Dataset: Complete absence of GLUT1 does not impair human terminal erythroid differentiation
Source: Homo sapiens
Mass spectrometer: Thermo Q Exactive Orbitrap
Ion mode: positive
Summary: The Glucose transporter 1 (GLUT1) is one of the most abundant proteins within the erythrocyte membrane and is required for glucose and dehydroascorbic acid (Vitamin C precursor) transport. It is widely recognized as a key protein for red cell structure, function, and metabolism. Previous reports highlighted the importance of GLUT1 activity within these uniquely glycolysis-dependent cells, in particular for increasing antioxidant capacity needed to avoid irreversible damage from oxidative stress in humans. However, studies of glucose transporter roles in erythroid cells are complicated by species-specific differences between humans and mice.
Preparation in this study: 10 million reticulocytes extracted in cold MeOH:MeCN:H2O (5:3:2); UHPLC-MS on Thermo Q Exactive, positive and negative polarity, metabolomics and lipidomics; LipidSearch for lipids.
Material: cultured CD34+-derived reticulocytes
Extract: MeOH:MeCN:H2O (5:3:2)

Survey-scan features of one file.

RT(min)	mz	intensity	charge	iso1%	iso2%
0.64	357.249	1.1e5	-	-	-
0.64	370.753	1.1e5	-	-	-
0.64	372.750	1.0e5	-	-	-
0.64	282.844	9.3e4	-	-	-
0.64	279.047	9.1e4	-	-	-
0.64	414.735	8.8e4	-	-	-
0.64	193.983	8.5e4	-	-	-
0.64	412.738	8.3e4	-	-	-
0.64	139.915	8.2e4	-	-	-
0.64	276.836	7.9e4	-	-	-
0.64	430.709	7.0e4	-	-	-
0.64	534.919	6.3e4	-	-	-
0.64	398.761	6.2e4	-	-	-
0.64	290.813	5.6e4	-	-	-
0.64	416.732	5.4e4	-	-	-
0.64	388.724	5.3e4	-	-	-
0.64	518.945	5.2e4	-	-	-
0.64	428.712	5.2e4	-	-	-
0.64	195.003	5.0e4	-	-	-
0.64	276.119	4.3e4	-	-	-
0.65	80.050	1.9e5	-	-	-
0.65	686.097	1.8e5	-	-	-
0.65	240.859	1.8e5	-	-	-
0.65	254.836	1.6e5	-	-	-
0.65	280.847	1.6e5	-	-	-
0.65	182.902	1.4e5	-	-	-
0.65	476.961	1.3e5	-	-	-
0.65	178.071	1.2e5	-	-	-
0.65	69.071	1.2e5	-	-	-
0.65	198.876	1.1e5	-	-	-
0.65	434.976	8.4e4	-	-	-
0.65	381.046	8.4e4	-	-	-
0.65	542.068	8.4e4	-	-	-
0.65	274.839	8.2e4	-	-	-
0.65	186.131	7.9e4	-	-	-
0.65	225.034	7.8e4	-	-	-
0.65	478.958	6.7e4	-	-	-
0.65	245.077	6.2e4	-	-	-
0.65	258.865	6.1e4	-	-	-
0.65	88.084	5.7e4	-	-	-
